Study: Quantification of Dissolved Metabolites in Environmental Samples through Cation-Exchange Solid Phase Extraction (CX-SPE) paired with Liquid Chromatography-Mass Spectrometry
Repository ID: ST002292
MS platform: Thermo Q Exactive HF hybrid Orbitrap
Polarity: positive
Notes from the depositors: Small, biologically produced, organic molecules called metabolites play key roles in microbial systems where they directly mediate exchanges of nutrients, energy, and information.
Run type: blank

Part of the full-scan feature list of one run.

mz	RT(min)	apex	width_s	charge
320.186	1.63	2.2e5	19	-
332.186	1.63	1.9e5	26	-
221.154	1.63	1.9e5	11	-
249.149	1.63	1.9e5	15	-
199.181	1.64	1.0e6	12	1
215.107	1.64	1.9e5	12	-
304.191	1.64	1.9e5	27	-
261.113	1.64	1.7e5	17	-
163.076	1.64	1.6e5	13	-
224.201	1.66	1.1e6	13	1
205.086	1.66	4.4e5	7	-
249.112	1.66	4.1e5	9	-
230.139	1.66	3.5e5	12	-
217.122	1.66	3.1e5	12	-
207.159	1.66	3.1e5	9	-
260.165	1.66	2.6e5	19	-
292.191	1.66	2.3e5	26	1
217.107	1.66	2.2e5	9	-
209.118	1.66	2.0e5	11	-
371.195	1.66	1.9e5	13	-
174.113	1.67	1.1e6	8	1
225.095	1.67	5.1e5	11	-
294.170	1.67	3.3e5	21	-
227.107	1.67	3.3e5	10	-
181.123	1.67	3.2e5	11	-
290.175	1.67	2.7e5	24	-
262.180	1.67	2.5e5	21	-
244.191	1.67	2.3e5	33	-
90.056	1.67	1.5e5	6	-
205.123	1.69	7.7e5	10	1
250.180	1.69	5.7e5	16	-
302.175	1.69	5.5e5	12	1
246.149	1.69	3.4e5	19	1
245.117	1.69	3.0e5	12	-
251.107	1.69	2.3e5	11	-
232.170	1.69	2.2e5	14	-
163.133	1.71	7.6e6	7	1
210.185	1.71	3.5e6	13	1
240.196	1.71	1.4e6	13	1
191.107	1.71	1.4e6	8	1
180.160	1.71	1.2e6	7	1
251.185	1.71	1.2e6	9	1
107.071	1.71	1.1e6	7	-
144.138	1.71	7.7e5	8	1
280.191	1.71	5.9e5	20	1
89.060	1.71	4.2e5	7	-
197.100	1.71	3.5e5	10	-
215.147	1.71	2.8e5	16	-
178.123	1.71	2.8e5	36	-
310.202	1.71	2.2e5	28	-
130.087	1.71	2.1e5	12	-
221.117	1.71	1.7e5	18	-
291.159	1.71	1.7e5	21	-
208.191	1.71	1.7e5	6	-
264.069	1.72	1.6e7	8	1
322.122	1.72	1.3e6	7	1
167.107	1.72	6.9e5	9	-
274.144	1.72	4.0e5	13	-
173.165	1.72	3.8e5	10	-
308.222	1.72	3.2e5	20	-
288.160	1.72	3.1e5	18	-
195.102	1.72	2.6e5	9	-
292.154	1.72	2.5e5	22	-
242.212	1.72	2.3e5	15	-
207.102	1.72	2.3e5	12	-
237.131	1.72	1.8e5	15	-
380.174	1.72	1.6e5	16	-
211.079	1.74	5.9e5	9	-
324.217	1.74	1.8e5	23	-
304.155	1.74	1.6e5	23	-
171.149	1.75	5.6e6	8	1
226.180	1.75	4.2e6	13	1
92.037	1.75	3.0e6	705	-
198.185	1.75	2.2e6	12	1
153.091	1.75	1.1e6	8	1
228.196	1.75	7.4e5	16	-
250.144	1.75	6.6e5	29	1
266.175	1.75	5.7e5	19	-
60.045	1.75	5.4e5	235	-
294.207	1.75	5.4e5	19	-
209.100	1.75	5.0e5	12	-
234.149	1.75	4.6e5	21	-
248.165	1.75	4.5e5	21	-
177.091	1.75	4.0e5	10	-
282.207	1.75	3.8e5	17	-
203.107	1.75	2.8e5	18	-
202.123	1.75	2.6e5	12	-
258.116	1.75	2.5e5	11	-
476.307	1.75	2.5e5	13	-
213.131	1.75	2.0e5	12	-
235.097	1.75	1.8e5	16	-
223.116	1.75	1.8e5	13	-
177.128	1.75	1.6e5	11	-
211.116	1.75	1.6e5	12	-
252.196	1.75	1.6e5	18	-
196.170	1.77	1.5e7	13	1
254.223	1.77	3.8e5	13	-
240.160	1.77	3.0e5	39	-
229.203	1.77	2.6e5	7	-
208.170	1.77	2.6e5	16	-
280.155	1.77	2.4e5	33	-
73.066	1.77	2.3e5	8	-
197.063	1.77	2.3e5	11	-
342.080	1.77	2.1e5	8	-
244.134	1.77	2.0e5	29	-
149.117	1.77	2.0e5	6	-
189.091	1.77	1.9e5	20	-
204.102	1.77	1.7e5	16	-
218.154	1.77	1.6e5	18	-
237.168	1.77	1.6e5	19	-
181.086	1.77	1.6e5	8	-
235.075	1.78	5.5e5	6	-
224.165	1.80	5.4e5	19	-
244.101	1.80	5.1e5	10	-
253.086	1.80	4.0e5	6	-
318.170	1.80	2.6e5	48	-
175.112	1.80	1.7e5	13	-
161.100	1.80	1.6e5	8	-
212.165	1.81	3.5e6	12	1
214.180	1.81	2.3e6	15	1
194.154	1.81	9.8e5	13	1
432.281	1.81	6.6e5	10	1
236.128	1.81	5.6e5	20	-
238.180	1.81	4.7e5	16	-
238.144	1.81	4.1e5	38	-
163.112	1.81	3.3e5	12	-
233.158	1.81	3.0e5	9	-
248.128	1.81	2.7e5	19	-
232.133	1.81	2.5e5	17	-
296.222	1.81	2.1e5	18	-
377.317	1.81	2.0e5	10	-
165.091	1.81	1.8e5	12	-
216.139	1.81	1.8e5	16	-
109.102	1.81	1.7e5	28	-
184.170	1.83	1.3e7	11	1
161.060	1.83	7.2e5	8	-
204.139	1.83	5.9e5	12	1
215.053	1.83	3.5e5	9	-
238.201	1.83	1.8e5	6	-
291.209	1.83	1.6e5	22	-
182.154	1.84	5.2e7	11	1
195.084	1.84	4.2e5	11	-
193.144	1.84	4.0e5	7	-
187.076	1.84	3.4e5	9	-
176.107	1.84	2.8e5	21	-
284.186	1.84	1.8e5	44	-
183.102	1.84	1.7e5	12	-
150.128	1.84	1.7e5	13	-
186.149	1.86	8.9e6	10	1
139.075	1.86	8.4e6	6	1
198.149	1.86	6.2e6	10	1
200.165	1.86	4.4e6	18	1
149.096	1.86	1.6e6	9	1
210.149	1.86	1.3e6	19	1
388.254	1.86	1.2e6	8	1
206.118	1.86	8.0e5	15	1
196.133	1.86	6.0e5	22	-
135.102	1.86	5.7e5	6	-
155.053	1.86	4.9e5	7	-
363.301	1.86	4.6e5	7	1
264.160	1.86	4.5e5	31	-
240.207	1.86	4.3e5	10	1
220.133	1.86	3.5e5	29	-
276.160	1.86	3.0e5	26	-
168.066	1.86	1.9e5	7	-
135.081	1.88	1.8e6	10	1
236.165	1.88	6.6e5	23	-
268.191	1.88	3.1e5	19	-
231.102	1.88	2.8e5	9	-
213.093	1.88	2.2e5	9	-
349.285	1.88	1.9e5	8	-
165.113	1.88	1.9e5	9	-
218.118	1.88	1.8e5	20	-
195.125	1.88	1.7e5	7	-
180.138	1.89	3.2e6	12	1
344.228	1.89	2.1e6	8	1
190.123	1.89	3.8e5	17	-
231.142	1.89	3.0e5	12	-
244.227	1.89	2.8e5	13	-
192.138	1.89	1.7e5	26	-
168.138	1.91	1.3e7	11	1
173.060	1.91	3.2e6	7	1
327.201	1.91	3.5e5	8	-
228.102	1.91	2.9e5	9	-
188.107	1.92	3.5e5	11	-
313.049	1.92	2.8e5	9	-
125.060	1.95	3.0e6	6	1
300.202	1.95	2.5e6	8	1
121.065	1.95	2.0e6	5	1
283.175	1.95	1.3e6	8	1
170.154	1.95	1.2e6	13	1
141.037	1.95	4.6e5	7	-
216.102	1.95	3.4e5	10	-
217.126	1.95	3.0e5	10	-
254.175	1.95	2.9e5	41	-
242.139	1.95	2.3e5	25	-
154.123	1.97	4.0e6	13	1
172.133	1.97	3.3e6	9	1
184.133	1.98	2.2e7	9	1
156.139	1.98	2.0e6	12	1
222.149	1.98	1.2e6	26	1
148.076	1.98	1.1e6	8	1
182.118	1.98	6.1e5	12	1
226.090	2.00	3.9e6	9	1
219.057	2.00	2.0e5	6	-
278.212	2.00	1.7e5	19	-
176.128	2.01	3.8e5	12	-
230.118	2.01	2.0e5	20	-
284.143	2.01	1.7e5	8	-
166.123	2.03	7.4e6	10	1
256.176	2.03	1.4e6	6	1
316.064	2.03	2.3e5	9	-
239.149	2.04	4.4e6	6	1
284.207	2.04	3.3e5	6	-
222.113	2.04	3.2e5	29	-
228.160	2.04	3.0e5	30	-
441.271	2.04	2.5e5	217	1
218.048	2.04	2.4e5	5	-
235.075	2.04	1.8e5	5	-
317.128	2.06	2.7e6	6	1
244.986	2.06	4.0e5	6	-
428.276	2.06	3.5e5	25	1
80.050	2.06	2.4e5	17	-
302.212	2.06	1.8e5	14	-
140.107	2.07	7.7e7	7	1
158.118	2.07	3.0e6	7	1
279.207	2.07	5.8e5	5	1
198.160	2.07	4.9e5	8	-
141.104	2.07	3.1e5	6	-
117.103	2.07	3.0e5	8	-
91.055	2.07	2.6e5	28	-
400.245	2.07	2.1e5	30	-
286.012	2.07	2.1e5	7	-
142.123	2.09	2.9e6	7	1
122.097	2.09	9.0e5	8	1
273.058	2.09	4.4e5	7	-
127.021	2.09	4.0e5	5	-
288.196	2.09	3.5e5	13	1
353.124	2.09	3.4e5	13	-
411.177	2.09	2.4e5	10	-
155.070	2.09	2.2e5	5	-
98.097	2.09	1.7e5	11	-
213.094	2.09	1.6e5	5	-
108.081	2.10	7.5e5	8	1
174.092	2.10	3.3e5	10	-
274.274	2.10	1.9e5	469	-
224.071	2.10	1.8e5	5	-
382.130	2.10	1.7e5	26	-
331.111	2.10	1.6e5	6	-
126.092	2.12	1.6e7	6	1
160.076	2.12	9.0e6	12	1
114.092	2.12	7.1e6	6	1
208.134	2.12	2.9e6	11	1
162.092	2.12	1.1e6	8	1
194.064	2.12	6.9e5	9	1
230.175	2.12	4.3e5	13	1
112.076	2.12	4.0e5	12	-
192.102	2.12	3.6e5	21	-
94.066	2.12	3.0e5	17	-
134.072	2.12	1.8e5	8	-
195.123	2.13	4.1e6	7	1
170.118	2.13	1.8e6	8	1
212.149	2.13	5.2e5	7	-
240.181	2.13	4.1e5	5	-
133.086	2.13	1.7e5	6	-
152.107	2.15	1.1e7	8	1
164.107	2.15	8.7e5	11	1
144.048	2.16	3.1e5	7	-
286.158	2.16	3.0e5	7	1
210.095	2.16	1.8e5	7	-
128.107	2.18	2.0e6	7	1
303.113	2.18	1.1e6	6	1
228.106	2.18	6.9e5	7	1
230.970	2.18	2.4e5	6	-
135.097	2.18	1.6e5	7	-
162.113	2.18	1.6e5	8	-
264.196	2.20	2.8e5	17	1
138.091	2.21	1.7e7	6	1
121.089	2.21	2.4e5	6	-
202.087	2.23	8.8e5	7	1
257.027	2.23	4.0e5	5	-
296.186	2.23	3.5e5	13	1
178.086	2.23	2.4e5	15	-
239.016	2.23	2.2e5	5	-
150.092	2.23	1.9e5	6	-
132.102	2.23	1.8e5	8	-
166.086	2.24	4.9e6	5	1
194.118	2.24	4.4e6	6	-
124.076	2.24	3.6e6	6	-
151.097	2.24	2.0e6	5	-
180.102	2.24	1.3e6	4	1
216.160	2.24	1.2e6	7	1
168.123	2.24	7.4e5	5	-
182.118	2.24	7.0e5	6	-
200.128	2.24	6.6e5	6	-
214.144	2.24	6.4e5	8	1
188.071	2.24	5.7e5	5	-
252.160	2.24	4.9e5	8	-
206.085	2.24	4.8e5	3	-
232.097	2.24	4.3e5	5	-
296.150	2.24	4.2e5	7	1
226.144	2.24	4.2e5	20	-
196.155	2.24	3.4e5	4	-
210.113	2.24	3.4e5	20	-
146.060	2.24	3.3e5	6	-
168.102	2.24	3.3e5	6	-
252.123	2.24	3.0e5	6	-
196.097	2.24	3.0e5	5	-
278.139	2.24	3.0e5	6	-
242.175	2.24	3.0e5	7	-
208.097	2.24	2.9e5	15	-
266.139	2.24	2.7e5	8	-
224.165	2.24	2.7e5	6	-
239.139	2.24	2.7e5	7	-
212.128	2.24	2.6e5	7	-
156.102	2.24	2.6e5	15	-
358.208	2.24	2.4e5	5	-
199.108	2.24	2.4e5	5	-
238.108	2.24	2.3e5	5	-
89.060	2.24	2.1e5	7	-
164.071	2.24	2.0e5	8	-
180.066	2.24	2.0e5	7	-
234.113	2.24	2.0e5	8	-
256.155	2.24	1.9e5	11	-
244.101	2.24	1.9e5	6	-
98.061	2.24	1.9e5	5	-
260.128	2.24	1.9e5	17	-
270.170	2.24	1.7e5	39	-
172.097	2.24	1.6e5	5	-
186.113	2.24	1.6e5	11	-
284.150	2.24	1.6e5	6	-
312.181	2.24	1.6e5	7	-
294.134	2.24	1.6e5	6	-
124.087	2.26	2.7e6	5	1
152.071	2.26	2.7e6	4	1
282.170	2.26	1.3e6	6	1
100.076	2.26	1.3e6	6	1
224.128	2.26	8.3e5	6	1
246.113	2.26	6.9e5	4	-
202.144	2.26	6.1e5	9	-
228.123	2.26	5.5e5	6	1
254.139	2.26	4.7e5	6	1
144.102	2.26	3.9e5	6	-
314.181	2.26	3.7e5	4	-
155.053	2.26	3.5e5	6	-
174.055	2.26	3.3e5	5	-
142.086	2.26	3.2e5	5	-
110.061	2.26	2.8e5	19	-
125.071	2.26	2.8e5	24	-
456.148	2.26	2.8e5	6	1
154.086	2.26	2.6e5	6	-
421.093	2.26	2.4e5	6	1
174.113	2.26	2.2e5	4	-
198.113	2.26	2.0e5	6	-
218.081	2.26	2.0e5	6	-
187.108	2.26	1.9e5	6	-
320.186	2.26	1.9e5	5	-
298.165	2.26	1.7e5	8	-
125.082	2.27	8.5e5	6	-
268.155	2.27	6.2e5	8	1
240.123	2.27	5.4e5	6	1
439.122	2.27	3.1e5	6	1
172.116	2.27	1.8e5	60	-
421.111	2.27	1.7e5	6	-
380.174	2.27	1.6e5	9	-
98.072	2.29	5.9e5	5	-
87.092	2.29	5.5e5	4	-
111.092	2.29	4.8e5	6	-
97.077	2.29	4.7e5	31	-
110.072	2.29	3.5e5	19	-
126.103	2.31	2.9e5	40	-
95.061	2.34	3.5e6	99	1
109.076	2.34	4.1e5	104	1
225.208	2.34	1.9e5	56	-
138.055	2.39	3.8e5	15	1
445.165	2.40	7.7e5	34	1
316.064	2.40	1.6e5	14	-
250.051	2.43	3.9e5	40	1
172.076	2.56	2.6e5	31	-
202.180	2.65	5.3e5	23	1
128.954	2.65	1.8e5	41	-
141.037	2.68	3.1e5	33	1
354.099	2.79	2.6e5	182	-
458.025	2.89	1.6e5	16	-
144.982	2.90	3.0e6	11	1
411.990	2.90	8.4e5	14	1
162.009	2.90	8.0e5	12	1
233.915	2.90	6.9e5	7	1
250.942	2.90	5.5e5	7	1
353.936	2.90	3.2e5	15	-
456.027	2.90	3.2e5	15	-
179.035	2.90	2.3e5	8	-
370.963	2.90	2.1e5	17	-
96.045	2.90	1.9e5	19	-
397.974	2.90	1.9e5	17	-
355.935	2.90	1.6e5	13	-
429.016	2.92	7.7e5	17	1
258.087	3.00	1.1e6	7	1
176.034	3.00	1.8e5	7	-
185.945	3.00	1.7e5	10	-
